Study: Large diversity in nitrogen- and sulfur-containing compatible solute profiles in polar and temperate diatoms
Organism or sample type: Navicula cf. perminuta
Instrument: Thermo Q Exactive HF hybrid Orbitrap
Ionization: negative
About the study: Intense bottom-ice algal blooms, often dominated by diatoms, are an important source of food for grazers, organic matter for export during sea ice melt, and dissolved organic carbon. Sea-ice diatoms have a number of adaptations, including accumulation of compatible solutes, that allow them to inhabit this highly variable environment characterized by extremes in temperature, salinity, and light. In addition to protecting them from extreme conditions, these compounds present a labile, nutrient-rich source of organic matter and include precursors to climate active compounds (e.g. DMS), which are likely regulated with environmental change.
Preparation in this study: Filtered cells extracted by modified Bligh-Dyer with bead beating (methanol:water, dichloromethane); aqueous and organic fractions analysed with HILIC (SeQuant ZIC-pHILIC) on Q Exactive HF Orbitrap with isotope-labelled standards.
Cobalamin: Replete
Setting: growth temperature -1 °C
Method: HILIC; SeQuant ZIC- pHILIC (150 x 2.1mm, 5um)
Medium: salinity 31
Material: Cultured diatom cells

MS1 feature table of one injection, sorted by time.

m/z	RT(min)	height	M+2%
112.003	0.08	6.2e5	-
85.003	0.08	5.7e5	-
126.019	0.08	5.6e5	-
121.028	0.08	5.4e5	-
141.019	0.08	5.0e5	-
128.034	0.08	4.1e5	-
138.019	0.08	3.4e5	-
112.014	0.08	2.8e5	-
113.023	0.08	2.0e5	-
227.573	0.08	1.7e5	-
217.854	0.10	5.8e5	-
87.019	0.10	5.2e5	-
99.008	0.10	5.0e5	-
101.023	0.10	4.2e5	-
63.991	0.10	4.1e5	-
103.003	0.10	4.0e5	-
123.008	0.10	3.5e5	-
92.049	0.10	3.1e5	-
139.998	0.10	2.5e5	-
89.023	0.10	2.4e5	-
112.985	0.10	1.6e5	-
101.982	0.10	1.4e5	-
95.013	0.10	1.1e5	-
98.955	0.10	9.4e4	-
73.016	0.11	5.6e5	-
103.039	0.13	8.8e4	-
92.024	0.14	6.0e5	-
81.045	0.14	3.2e5	-
116.933	0.16	5.0e5	-
61.005	0.16	2.4e5	-
227.569	0.16	1.4e5	-
227.202	0.16	1.1e5	-
210.059	0.19	6.4e5	-
141.001	0.19	3.0e5	-
206.163	0.19	1.6e5	-
185.010	0.19	8.9e4	-
91.021	0.22	2.9e5	-
227.565	0.24	2.0e5	-
61.027	0.27	2.3e5	-
60.967	0.30	2.9e5	-
60.957	0.30	2.8e5	-
61.017	0.30	2.3e5	-
154.087	0.30	1.5e5	-
145.051	0.32	5.8e5	-
92.024	0.32	5.0e5	-
120.056	0.32	4.4e5	-
60.979	0.32	2.8e5	-
171.067	0.32	2.6e5	-
133.051	0.32	2.5e5	-
138.910	0.32	2.5e5	-
138.066	0.32	2.1e5	-
122.035	0.32	1.7e5	-
61.027	0.33	2.8e5	-
159.067	0.33	1.7e5	-
65.997	0.35	2.7e5	-
256.847	0.35	2.1e5	-
80.011	0.35	9.3e4	-
192.911	0.38	1.3e5	-
60.869	0.40	5.0e5	-
99.925	0.40	4.3e5	-
227.559	0.40	2.0e5	-
226.054	0.43	2.5e5	-
61.017	0.43	1.7e5	-
87.044	0.44	3.5e5	-
250.145	0.44	1.3e5	-
129.091	0.44	9.8e4	-
101.060	0.49	2.0e5	-
61.004	0.49	1.8e5	-
277.145	0.49	1.1e5	-
178.902	0.52	1.7e5	-
61.036	0.54	3.1e5	-
196.903	0.54	1.1e5	-
82.029	0.55	6.3e5	-
81.045	0.55	4.5e5	-
99.019	0.55	3.5e5	-
214.081	0.55	3.2e5	-
60.967	0.55	2.8e5	-
111.019	0.57	1.4e5	-
60.976	0.57	1.4e5	-
227.552	0.58	2.4e5	-
61.027	0.60	3.1e5	-
192.911	0.60	1.5e5	-
131.035	0.62	6.3e5	-
121.051	0.62	6.2e5	-
163.062	0.62	5.9e5	-
148.051	0.62	5.7e5	-
118.040	0.62	5.6e5	-
110.035	0.62	5.5e5	-
134.035	0.62	5.4e5	-
150.067	0.62	5.0e5	-
122.035	0.62	4.7e5	-
111.055	0.62	4.3e5	-
186.078	0.62	4.2e5	-
74.024	0.62	2.1e5	-
109.941	0.62	8.8e4	-
101.023	0.63	8.3e4	-
64.000	0.65	1.7e5	-
118.932	0.65	1.4e5	-
272.884	0.66	2.6e5	-
293.176	0.69	9.8e4	-
61.027	0.71	3.0e5	-
235.171	0.71	8.6e4	-
227.545	0.72	1.9e5	-
256.237	0.74	3.7e5	-
87.008	0.74	1.6e5	-
92.024	0.82	6.4e5	-
120.056	0.82	5.1e5	-
82.029	0.82	4.0e5	-
111.055	0.82	3.8e5	-
123.055	0.82	3.5e5	-
163.062	0.82	3.5e5	-
157.051	0.82	3.3e5	-
124.051	0.82	3.3e5	-
133.051	0.82	3.1e5	-
118.040	0.82	2.9e5	-
81.045	0.82	2.9e5	-
134.035	0.82	2.8e5	-
159.067	0.82	2.4e5	-
227.542	0.82	1.9e5	-
102.055	0.82	1.8e5	-
265.148	0.82	1.1e5	-
121.051	0.83	4.1e5	-
130.040	0.83	3.3e5	-
148.051	0.83	3.0e5	-
137.035	0.83	1.6e5	-
111.019	0.83	1.5e5	-
61.005	0.85	2.7e5	-
277.145	0.85	1.0e5	-
115.039	0.88	1.3e5	-
89.023	0.88	9.7e4	-
249.970	0.90	2.5e5	-
169.098	0.90	8.5e4	-
148.952	0.91	1.5e5	-
239.140	0.91	1.3e5	-
61.009	0.93	1.6e5	-
283.638	0.93	8.5e4	-
146.965	0.94	1.0e5	-
171.067	0.96	2.9e5	-
61.115	0.99	5.2e5	-
60.869	0.99	4.9e5	-
60.967	0.99	3.0e5	-
61.027	1.01	2.9e5	-
107.024	1.01	1.1e5	-
227.537	1.02	1.9e5	-
293.177	1.02	1.2e5	-
122.967	1.04	7.8e4	-
145.051	1.07	5.9e5	-
121.051	1.07	4.3e5	-
150.067	1.07	3.0e5	-
147.067	1.07	2.4e5	-
74.024	1.07	1.4e5	-
146.072	1.07	1.2e5	-
196.903	1.07	8.7e4	-
146.965	1.10	9.6e4	-
167.057	1.10	8.4e4	-
206.163	1.13	1.3e5	-
82.040	1.15	5.5e5	-
110.035	1.15	2.0e5	-
82.029	1.16	4.8e5	-
92.024	1.16	3.4e5	-
99.019	1.16	1.9e5	-
195.906	1.18	3.6e5	-
61.027	1.19	3.0e5	-
297.153	1.19	1.8e5	-
171.067	1.21	1.4e5	-
157.051	1.21	9.8e4	-
61.009	1.24	1.6e5	-
277.145	1.26	1.5e5	-
80.011	1.26	1.5e5	-
157.012	1.26	8.6e4	-
100.985	1.27	1.9e5	-
136.891	1.27	1.4e5	-
118.932	1.29	9.5e4	-
227.532	1.32	1.8e5	-
60.974	1.32	1.5e5	-
146.965	1.32	1.2e5	-
60.967	1.33	3.2e5	-
60.869	1.35	4.1e5	-
239.140	1.35	1.4e5	-
265.148	1.35	8.6e4	-
89.023	1.36	1.3e5	-
92.024	1.41	3.5e5	-
111.055	1.41	2.1e5	-
277.145	1.43	1.3e5	-
71.013	1.44	1.7e5	-
111.019	1.44	8.7e4	-
148.051	1.46	2.0e5	-
157.051	1.46	1.6e5	-
297.153	1.46	1.4e5	-
68.013	1.50	1.9e5	-
124.051	1.50	1.2e5	-
192.911	1.55	9.1e4	-
227.528	1.57	2.1e5	-
227.202	1.58	1.8e5	-
159.067	1.58	1.4e5	-
186.078	1.58	1.0e5	-
138.910	1.60	1.4e5	-
101.023	1.60	9.3e4	-
172.957	1.61	2.4e5	-
65.013	1.63	3.7e5	-
